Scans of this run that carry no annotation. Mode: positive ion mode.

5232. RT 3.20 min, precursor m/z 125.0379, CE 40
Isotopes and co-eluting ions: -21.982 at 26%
55.0545 6
70.9847 6
75.8854 6
84.0114 16
84.9600 100
102.0216 21
106.0726 24
107.0791 22
108.0437 14

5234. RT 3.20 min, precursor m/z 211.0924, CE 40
68.9824 71
70.0654 64
82.0138 34
86.9935 89
87.9945 21
100.0254 21
105.0035 48
110.0088 58
128.0197 100
147.0500 77
170.0652 36
182.9523 20

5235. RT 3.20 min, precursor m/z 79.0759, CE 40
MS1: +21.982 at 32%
51.0233 8
53.0028 25
53.0392 100
56.9654 20
60.9871 9
61.0109 12
63.9982 43
77.0387 16

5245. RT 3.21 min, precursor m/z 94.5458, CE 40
62.0243 46
63.0230 8
67.0543 2
71.0296 100
72.0283 18
80.0347 3
82.0142 8

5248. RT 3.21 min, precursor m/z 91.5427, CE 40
56.9654 11
62.0244 10
65.0392 22
71.0295 19
72.9375 13
73.0472 100
74.0469 4
80.0371 6
82.0144 27

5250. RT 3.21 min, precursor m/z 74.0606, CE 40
56.0501 3
57.0341 3
62.0244 27
62.5252 6
63.0232 4
71.0296 76
71.5301 12
72.0282 11
74.0605 100

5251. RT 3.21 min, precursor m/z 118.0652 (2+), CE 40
55.0546 3
58.0659 17
58.9537 6
58.9982 3
59.0735 24
72.0812 24
74.6130 3
79.0542 4
91.0545 100
102.5218 3
118.0654 85
197.4255 3

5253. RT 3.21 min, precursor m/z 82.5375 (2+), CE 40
55.0548 13
62.0243 51
62.5250 8
63.0230 6
71.0295 100
71.5302 17
72.0282 13
80.0349 3
100.0245 13

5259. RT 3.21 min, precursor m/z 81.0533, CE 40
53.0028 5
53.0392 17
54.0425 4
56.9653 16
62.0244 3
65.0391 4
66.0469 3
71.0297 11
78.0560 2
79.0546 78
81.0530 100

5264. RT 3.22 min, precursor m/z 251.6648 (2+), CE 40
68.9826 12
84.0454 9
84.0812 61
86.0968 92
96.0862 14
98.9848 44
105.0333 9
117.0698 11
120.0571 87
121.0599 12
129.1024 48
152.0466 56
162.1037 9
163.0757 21
180.9622 10
190.9445 18
192.9411 10
206.1712 22
208.9542 100
209.9561 26
210.9531 46
389.2412 25

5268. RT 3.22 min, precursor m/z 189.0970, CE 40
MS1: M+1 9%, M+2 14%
58.9955 4
68.9826 56
69.9834 7
86.0965 5
86.9930 100
87.9940 13
88.9904 3
101.0420 5
105.0034 76
106.0042 9
123.0135 5
129.0402 4
147.0490 34
148.0506 7
165.0592 7
173.0627 3

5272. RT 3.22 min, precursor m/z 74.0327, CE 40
50.5165 2
56.0500 5
57.0341 5
62.0243 40
62.5248 7
63.0233 4
71.0295 100
71.5303 15
72.0283 14

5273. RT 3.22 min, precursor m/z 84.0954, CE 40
53.0027 3
55.0548 3
56.0503 6
56.0581 4
63.0230 43
72.0282 100
81.0338 4

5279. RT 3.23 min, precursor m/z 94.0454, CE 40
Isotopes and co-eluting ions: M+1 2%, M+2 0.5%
62.0243 44
63.0230 5
71.0295 100
72.0282 14
80.0347 4
82.0141 7

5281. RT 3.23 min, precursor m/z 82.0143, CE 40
55.0548 9
62.0243 54
71.0295 100
80.0349 3
82.0141 14

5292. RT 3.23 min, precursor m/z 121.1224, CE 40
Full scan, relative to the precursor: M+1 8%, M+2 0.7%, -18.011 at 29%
65.0391 71
79.0548 45
91.0542 38
93.0698 100
103.0549 52
104.0579 94
107.0262 67
107.0731 51

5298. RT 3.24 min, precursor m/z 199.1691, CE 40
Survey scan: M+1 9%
69.0704 2
118.0651 10
119.0730 10
154.0416 100
154.0636 3

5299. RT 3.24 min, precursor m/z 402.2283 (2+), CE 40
62.1360 6
70.0657 23
72.0813 68
80.1810 7
84.0811 32
86.0969 16
127.0862 15
129.1018 11
142.0866 24
159.1131 19
187.1076 100
215.1037 18
344.1748 7
410.3339 9
589.3531 16
590.3618 7
772.8034 8

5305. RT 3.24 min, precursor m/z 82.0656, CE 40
55.0548 9
62.0243 48
71.0296 100
80.0349 4

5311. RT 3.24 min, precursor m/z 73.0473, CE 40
50.5166 2
55.0548 23
56.0498 3
61.0111 7
62.0243 44
62.5248 4
62.9902 2
71.0295 100
71.5303 13
73.0473 34

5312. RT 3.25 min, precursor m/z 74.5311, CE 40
56.0499 18
56.9653 9
57.0343 28
58.0292 10
62.0103 6
62.5251 34
62.9900 5
63.0228 31
71.0297 11
71.5302 100
72.0282 83

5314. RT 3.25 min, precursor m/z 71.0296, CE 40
53.0027 7
55.0547 53
57.0580 14
62.0243 49
62.4750 3
62.5253 6
71.0296 100

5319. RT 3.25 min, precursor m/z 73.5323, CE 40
55.0548 21
56.0500 4
57.0342 2
61.0109 6
62.0243 43
62.5249 5
62.9901 3
63.0234 4
71.0296 100
71.5300 15
72.0283 11

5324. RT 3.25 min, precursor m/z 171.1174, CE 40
68.9827 31
69.9834 64
70.9801 59
83.0152 18
84.0118 18
86.9931 44
87.9939 100
88.9904 85
101.0258 16
102.0223 13
105.0035 34
106.0044 72
107.0009 68
111.0098 20
112.0063 18
124.1065 16
125.1122 84
128.0186 13
129.0204 50
130.0169 53
148.0515 23
149.0473 15

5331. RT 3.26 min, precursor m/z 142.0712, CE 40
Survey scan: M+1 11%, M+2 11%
56.9429 70
58.0660 21
58.9985 85
59.9993 13
60.0451 13
60.9510 27
72.9377 34
77.0088 20
82.0142 29
83.0154 11
99.0301 14
100.0244 61
100.0765 15
101.0254 10
101.9774 28
113.9636 100
117.0398 63
118.0391 10
118.9916 20
119.9885 55
131.9751 24
137.9984 26

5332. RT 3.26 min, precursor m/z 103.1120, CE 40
58.0659 9
60.0816 6
61.0848 4
62.0244 33
71.0295 100
77.0387 5
80.0349 7
80.0942 3
82.0141 29
83.0146 3
84.9601 7
95.0498 5
100.0246 36

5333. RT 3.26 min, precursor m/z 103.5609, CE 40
58.0659 9
60.0815 9
61.0847 4
62.0244 32
63.0234 4
68.9826 4
71.0296 100
72.0282 18
80.0350 7
82.0143 29
83.0154 5
84.0119 4
84.9597 6
86.9931 3
95.0497 7
100.0247 36
101.0261 6
102.0229 5

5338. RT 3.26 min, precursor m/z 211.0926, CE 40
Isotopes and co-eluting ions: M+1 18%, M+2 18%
68.9825 56
69.9832 18
70.0656 38
82.0139 28
86.9930 91
105.0028 44
110.0088 37
128.0194 100
129.0225 15
147.0495 65
170.0671 16
182.9571 20

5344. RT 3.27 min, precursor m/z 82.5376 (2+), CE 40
55.0548 12
62.0243 51
62.5250 9
63.0230 6
71.0296 100
71.5302 19
72.0282 12
78.0372 2
80.0349 4
100.0246 13
101.0256 2

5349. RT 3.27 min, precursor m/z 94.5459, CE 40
62.0243 50
63.0230 9
71.0295 100
72.0282 19
80.0348 4
82.0141 8

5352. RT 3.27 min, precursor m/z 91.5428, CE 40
56.9653 9
62.0242 5
65.0391 22
66.0217 8
71.0295 24
72.9376 12
73.0473 100
74.0476 8
82.0141 36
83.0150 5

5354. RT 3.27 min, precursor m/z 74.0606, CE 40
56.0500 3
57.0341 4
62.0244 31
62.5251 6
63.0231 4
71.0296 80
71.5303 14
72.0285 11
74.0605 100

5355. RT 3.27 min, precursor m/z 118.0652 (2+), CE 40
54.0775 3
54.5001 3
55.0544 5
58.0656 14
58.9538 6
59.0736 24
72.0814 26
91.0545 100
118.0649 65
120.3144 3
178.7175 3

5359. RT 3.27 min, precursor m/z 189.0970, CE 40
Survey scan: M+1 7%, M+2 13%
68.9826 56
69.9833 6
72.0811 4
86.9930 100
87.9938 12
105.0034 80
106.0046 10
123.0142 6
129.0195 2
129.0396 3
147.0495 35
148.0511 6
165.0614 5

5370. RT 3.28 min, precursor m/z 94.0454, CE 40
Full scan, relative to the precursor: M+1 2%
62.0243 45
63.0230 5
71.0296 100
72.0283 14
80.0348 3
82.0141 7

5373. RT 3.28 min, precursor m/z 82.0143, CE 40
53.0191 2
55.0548 10
62.0243 57
71.0295 100
80.0348 4
82.0141 14

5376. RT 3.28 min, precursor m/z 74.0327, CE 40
56.0500 4
57.0340 4
62.0244 41
62.5252 6
63.0229 6
71.0296 100
71.5302 18
72.0284 14

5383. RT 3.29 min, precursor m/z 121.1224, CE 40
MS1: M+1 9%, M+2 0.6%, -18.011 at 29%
65.0385 69
79.0547 51
91.0542 65
93.0698 100
103.0552 44
104.0573 100

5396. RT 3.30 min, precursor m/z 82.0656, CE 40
55.0548 10
62.0243 49
71.0296 100
80.0349 4

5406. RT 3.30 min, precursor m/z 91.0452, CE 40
56.9653 49
57.0170 4
62.0242 6
65.0391 24
71.0295 25
72.9375 11
73.0472 100
79.0182 4
80.0372 5
82.0141 29
83.0158 4

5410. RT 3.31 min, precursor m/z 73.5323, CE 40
55.0548 21
56.0501 3
57.0342 2
61.0110 7
62.0243 42
62.5250 7
63.0228 6
71.0296 100
71.5303 16
72.0283 14

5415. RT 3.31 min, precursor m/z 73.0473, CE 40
55.0548 17
56.0499 3
61.0109 7
62.0243 36
62.5251 5
71.0296 100
71.5302 12
73.0473 29

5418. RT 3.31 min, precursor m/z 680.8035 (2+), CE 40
110.0717 60
127.0871 11
136.0753 100
156.0762 75
167.0804 22
185.0909 12
195.0756 12
212.1028 28
224.1020 10
230.1140 17
240.0982 14
255.1457 14
258.1079 20
279.0942 13
519.1765 14
609.3218 20
671.8002 60
672.2955 25
672.8032 16
680.7939 16
696.3681 26
1103.5043 15

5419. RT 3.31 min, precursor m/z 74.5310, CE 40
56.0501 20
56.0589 5
56.9652 7
57.0342 20
58.0295 9
62.5250 32
63.0233 26
71.0295 14
71.5303 100
72.0282 79

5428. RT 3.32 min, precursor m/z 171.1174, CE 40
68.9827 31
69.9833 63
70.9800 64
83.0149 18
84.0115 20
86.9930 45
87.9939 98
88.9903 94
101.0254 14
102.0216 12
105.0033 34
106.0042 76
107.0008 74
111.0099 24
112.0067 20
124.1058 16
125.1120 100
128.0192 13
129.0205 56
130.0166 55
148.0508 24
149.0481 19

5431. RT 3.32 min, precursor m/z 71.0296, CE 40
53.0029 4
55.0548 46
57.0580 10
62.0243 32
62.5253 5
63.0234 3
71.0296 100

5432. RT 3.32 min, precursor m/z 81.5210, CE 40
62.0243 52
71.0295 100
79.0547 8

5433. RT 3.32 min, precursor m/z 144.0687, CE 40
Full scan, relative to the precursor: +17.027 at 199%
50.0372 12
60.9962 17
68.9826 64
84.9599 40
86.9933 35
99.0295 30
99.0437 14
105.0034 21
115.0252 19
117.0396 100
127.0228 16
133.0358 11
135.0508 36

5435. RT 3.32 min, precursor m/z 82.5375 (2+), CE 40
55.0548 11
62.0243 52
62.5249 9
63.0229 6
71.0295 100
71.5302 19
72.0282 15
80.0348 3
100.0245 12
101.0255 2

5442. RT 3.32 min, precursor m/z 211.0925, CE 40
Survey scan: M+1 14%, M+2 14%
68.9826 55
70.0656 33
86.0058 18
86.9929 81
105.0037 52
110.0092 43
128.0195 100
129.0207 15
147.0501 66
165.0587 14
170.0661 19
182.9575 17

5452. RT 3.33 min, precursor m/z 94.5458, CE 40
62.0243 50
63.0231 9
71.0296 100
72.0283 19
80.0349 5
82.0141 9

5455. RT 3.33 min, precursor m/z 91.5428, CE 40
56.9654 11
62.0241 9
65.0391 27
71.0295 26
72.0282 5
72.9375 13
73.0473 100
74.0479 7
82.0141 30

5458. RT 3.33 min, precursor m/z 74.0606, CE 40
56.0498 3
57.0340 4
62.0243 36
62.5248 6
63.0228 5
71.0295 96
71.5303 18
72.0282 14
74.0604 100

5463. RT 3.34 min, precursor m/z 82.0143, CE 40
55.0548 9
62.0243 56
71.0295 100
80.0348 4
82.0141 14

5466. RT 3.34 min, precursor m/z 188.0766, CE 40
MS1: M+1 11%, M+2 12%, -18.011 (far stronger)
68.9826 54
82.0143 2
86.9931 100
100.0242 3
105.0034 78
110.0087 4
118.0655 10
123.0140 4
128.0192 12
129.0400 4
144.0816 6
146.0314 4
146.0591 21
147.0499 40
165.0626 6
170.0623 3

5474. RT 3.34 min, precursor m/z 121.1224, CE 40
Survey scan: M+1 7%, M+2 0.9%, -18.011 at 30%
65.0388 60
77.8841 44
79.0547 69
93.0705 100
103.0550 55
104.0582 66
105.0696 44
107.0743 72

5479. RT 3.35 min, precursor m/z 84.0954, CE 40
53.0031 3
55.0548 2
56.0498 5
56.0582 3
56.9655 3
63.0230 40
72.0282 100
81.0337 4

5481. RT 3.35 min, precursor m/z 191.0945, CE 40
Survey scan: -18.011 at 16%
64.0546 5
68.9826 10
70.9802 53
86.9931 6
87.9940 10
88.9905 100
107.0009 89
110.0093 7
119.0482 6
125.0122 6
128.0194 23
131.0398 6
149.0234 22
149.0488 36
162.9933 9
167.0590 12

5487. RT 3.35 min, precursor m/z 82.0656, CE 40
55.0548 9
62.0243 51
71.0295 100
80.0347 3

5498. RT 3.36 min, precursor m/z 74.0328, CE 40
56.0501 4
57.0341 4
62.0243 35
62.5250 7
63.0233 5
71.0296 100
71.5302 17
72.0282 12

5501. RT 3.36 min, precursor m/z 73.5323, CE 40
55.0548 17
56.0500 3
57.0342 2
61.0111 6
62.0243 39
62.5250 6
62.9904 2
63.0231 4
71.0295 100
71.5301 15
72.0283 12

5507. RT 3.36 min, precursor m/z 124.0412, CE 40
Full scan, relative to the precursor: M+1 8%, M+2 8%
80.0491 14
81.0531 17
83.0153 26
84.0119 41
96.0437 13
100.0252 15
101.0257 40
102.0226 61
105.0676 12
106.0731 48
107.0795 30
124.0392 100

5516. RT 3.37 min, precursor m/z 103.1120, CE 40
56.9651 4
58.0658 4
60.0812 7
61.0846 4
62.0244 31
68.9830 2
71.0295 100
77.0391 5
80.0351 6
82.0140 26
83.0153 3
84.9603 8
85.9657 2
95.0497 3
100.0245 34

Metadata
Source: Homo sapiens
Instrument: Thermo Q Exactive HF-X Orbitrap
Genotype: non-targeting control shRNA
Material: gastric cancer cells
Method: positive ion mode
Strain: SNU-668 Erastin-resistant
Run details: treatment: Control; chromatography: Reversed phase; ACQUITY UPLC HSS T3 (100 x 2.1 mm, 1.8 µm)
Title: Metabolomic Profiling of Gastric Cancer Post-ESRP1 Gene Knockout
